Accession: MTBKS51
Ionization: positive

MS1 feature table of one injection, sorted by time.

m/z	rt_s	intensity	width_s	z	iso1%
554.451	923	6.3e1	13	-	-
475.397	923	5.9e1	4	-	-
453.782	923	5.6e1	11	-	-
585.487	923	5.2e1	8	-	-
688.678	923	3.3e1	12	-	-
349.287	923	3.3e1	3	-	-
510.502	924	1.2e2	16	-	-
524.516	924	1.2e2	16	-	-
561.519	924	6.4e1	14	-	-
477.416	924	6.3e1	8	-	-
421.352	924	6.1e1	22	-	-
494.813	924	5.4e1	11	-	-
510.417	924	4.3e1	3	-	-
149.952	924	4.1e1	11	-	-
658.517	924	9.6e1	28	1	53
512.516	924	8.1e1	19	-	-
563.529	924	7.0e1	7	-	-
366.319	924	6.3e1	7	-	-
494.818	924	5.7e1	9	-	-
429.324	924	4.8e1	10	-	-
409.352	924	4.4e1	7	-	-
553.448	924	3.8e1	4	-	-
466.428	925	1.2e2	33	-	-
628.538	925	9.2e1	4	-	-
565.547	925	6.8e1	13	-	-
640.567	925	5.0e1	7	-	-
454.441	925	4.8e1	4	-	-
609.610	925	4.5e1	4	-	-
555.575	925	3.3e1	4	-	-
141.961	925	8.8e1	15	-	-
590.573	925	8.3e1	5	-	-
145.961	925	6.8e1	4	-	-
574.528	926	8.2e1	6	-	-
540.445	926	7.0e1	6	-	-
632.616	926	6.5e1	3	-	-
286.912	926	4.8e1	5	-	-
567.572	926	4.4e1	7	-	-
241.891	926	3.6e1	4	-	-
156.994	926	3.6e1	14	-	-
702.552	926	8.2e1	11	-	-
523.497	926	8.2e1	6	-	-
594.601	926	7.8e1	3	1	57
498.400	926	7.4e1	4	-	-
746.576	926	6.5e1	3	-	-
465.418	926	6.4e1	8	-	-
596.614	926	5.8e1	4	-	-
503.432	926	5.6e1	5	-	-
591.563	926	5.5e1	14	-	-
435.367	926	5.1e1	22	-	-
672.639	926	4.3e1	8	-	-
747.564	926	3.7e1	8	-	-
500.418	926	3.6e1	5	-	-
617.483	926	3.5e1	5	-	-
217.108	926	3.2e1	14	-	-
452.408	927	9.6e1	29	-	-
424.367	927	9.0e1	3	-	-
648.640	927	5.9e1	23	-	-
555.459	927	5.3e1	19	-	-
517.445	927	5.2e1	2	-	-
539.537	927	5.1e1	17	-	-
730.557	927	3.7e1	4	-	-
455.442	927	3.1e1	7	-	-
556.458	927	1.0e2	27	-	-
592.577	927	8.9e1	12	-	-
606.606	927	8.6e1	4	-	-
554.562	927	8.2e1	6	-	-
512.524	927	7.0e1	4	-	-
575.532	927	5.9e1	5	-	-
744.579	927	3.7e1	9	-	-
611.640	927	3.7e1	4	-	-
368.307	927	3.4e1	7	-	-
651.660	927	3.3e1	5	-	-
499.506	927	3.1e1	9	-	-
492.458	928	9.3e1	12	-	-
509.485	928	9.0e1	17	-	-
608.618	928	8.5e1	8	-	-
498.408	928	8.0e1	6	-	-
584.488	928	7.1e1	3	-	-
491.436	928	6.0e1	4	-	-
605.578	928	5.5e1	14	-	-
630.599	928	5.2e1	5	1	64
716.558	928	5.2e1	8	-	-
603.566	928	4.9e1	6	-	-
101.509	928	4.3e1	24	-	-
158.969	928	4.1e1	7	-	-
692.701	928	3.8e1	8	-	-
663.645	928	3.6e1	8	-	-
407.333	928	3.5e1	6	-	-
487.382	928	6.7e1	4	-	-
545.486	928	6.0e1	7	-	-
559.508	928	4.9e1	9	-	-
635.624	928	4.1e1	7	-	-
363.302	928	3.5e1	4	-	-
256.918	928	3.4e1	6	-	-
658.648	928	3.4e1	5	-	-
555.584	928	3.2e1	3	-	-
610.623	929	7.8e1	11	-	-
484.488	929	7.7e1	13	-	-
493.451	929	7.6e1	16	-	-
530.465	929	7.5e1	9	-	-
421.349	929	7.0e1	6	-	-
571.483	929	6.7e1	9	-	-
531.469	929	6.4e1	8	-	-
481.450	929	6.0e1	14	-	-
513.429	929	5.9e1	8	-	-
394.345	929	5.0e1	10	-	-
425.375	929	4.7e1	8	-	-
664.670	929	3.9e1	6	-	-
371.279	929	3.8e1	4	-	-
102.090	929	3.4e1	7	-	-
483.387	929	3.3e1	3	-	-
588.547	930	9.2e1	18	-	-
604.587	930	8.6e1	4	-	-
672.531	930	5.1e1	10	-	-
503.439	930	4.9e1	5	-	-
434.371	930	4.2e1	5	-	-
664.492	930	3.8e1	4	-	-
620.616	930	9.2e1	7	-	-
540.552	930	8.7e1	3	-	-
674.660	930	4.5e1	17	-	-
652.643	930	4.5e1	4	-	-
637.652	930	3.7e1	8	-	-
656.570	931	7.1e1	5	-	-
559.489	931	6.4e1	3	-	-
659.518	931	5.8e1	7	-	-
515.428	931	5.5e1	5	-	-
411.356	931	5.1e1	3	-	-
165.993	931	4.5e1	17	-	-
286.907	931	3.9e1	6	-	-
645.617	931	3.5e1	9	-	-
610.529	931	3.3e1	3	-	-
526.435	931	1.2e2	12	-	-
540.441	931	6.3e1	4	-	-
491.429	931	6.1e1	4	-	-
436.382	931	5.6e1	4	-	-
660.648	931	5.0e1	12	-	-
415.307	931	4.4e1	10	-	-
243.887	932	9.7e1	30	-	-
484.495	932	6.6e1	6	-	-
593.588	932	6.6e1	4	-	-
511.503	932	6.3e1	11	-	-
490.441	932	6.0e1	4	-	-
453.788	932	5.7e1	7	-	-
149.025	932	5.2e1	19	-	-
633.619	932	4.7e1	14	-	-
643.552	932	4.6e1	4	-	-
489.417	932	4.4e1	4	-	-
664.678	932	4.0e1	8	-	-
442.436	932	3.6e1	3	-	-
586.509	932	1.1e2	11	-	-
271.276	932	9.0e1	6	-	-
533.485	932	8.0e1	10	-	-
366.324	932	8.0e1	21	-	-
557.467	932	6.8e1	4	-	-
616.472	932	5.8e1	5	-	-
619.462	932	5.1e1	5	-	-
500.512	932	3.5e1	6	-	-
730.574	932	3.3e1	5	-	-
521.483	933	9.6e1	27	-	-
702.539	933	9.3e1	15	-	-
563.529	933	8.0e1	4	-	-
475.408	933	7.2e1	5	-	-
607.598	933	5.7e1	5	-	-
610.629	933	5.6e1	5	1	51
515.420	933	4.9e1	4	-	-
409.356	933	4.5e1	6	-	-
541.552	933	4.1e1	4	-	-
338.341	933	4.0e1	5	-	-
584.493	933	8.2e1	5	-	-
662.648	933	6.6e1	5	-	-
475.401	933	6.0e1	9	-	-
453.400	933	5.9e1	6	-	-
380.336	933	5.9e1	3	-	-
553.548	933	5.8e1	10	-	-
587.533	933	5.5e1	7	-	-
578.567	934	1.2e2	28	-	-
577.550	934	7.0e1	10	-	-
473.373	934	6.1e1	5	-	-
391.292	934	6.0e1	6	-	-
597.500	934	5.4e1	6	-	-
462.406	934	5.4e1	12	-	-
499.409	934	5.0e1	4	-	-
595.595	934	4.6e1	5	-	-
609.614	934	4.5e1	6	-	-
569.580	934	3.3e1	4	-	-
114.016	934	3.3e1	13	-	-
410.352	934	1.1e2	9	-	-
466.434	934	8.7e1	5	-	-
445.335	934	8.5e1	4	-	-
585.509	934	6.4e1	7	-	-
531.466	934	6.4e1	5	-	-
516.452	934	6.2e1	8	-	-
449.383	934	6.1e1	8	-	-
463.402	934	5.8e1	8	-	-
439.398	934	5.3e1	8	-	-
450.403	934	5.3e1	10	-	-
469.454	934	4.8e1	9	-	-
431.336	934	3.5e1	2	-	-
470.470	935	7.1e1	8	-	-
650.654	935	6.7e1	10	-	-
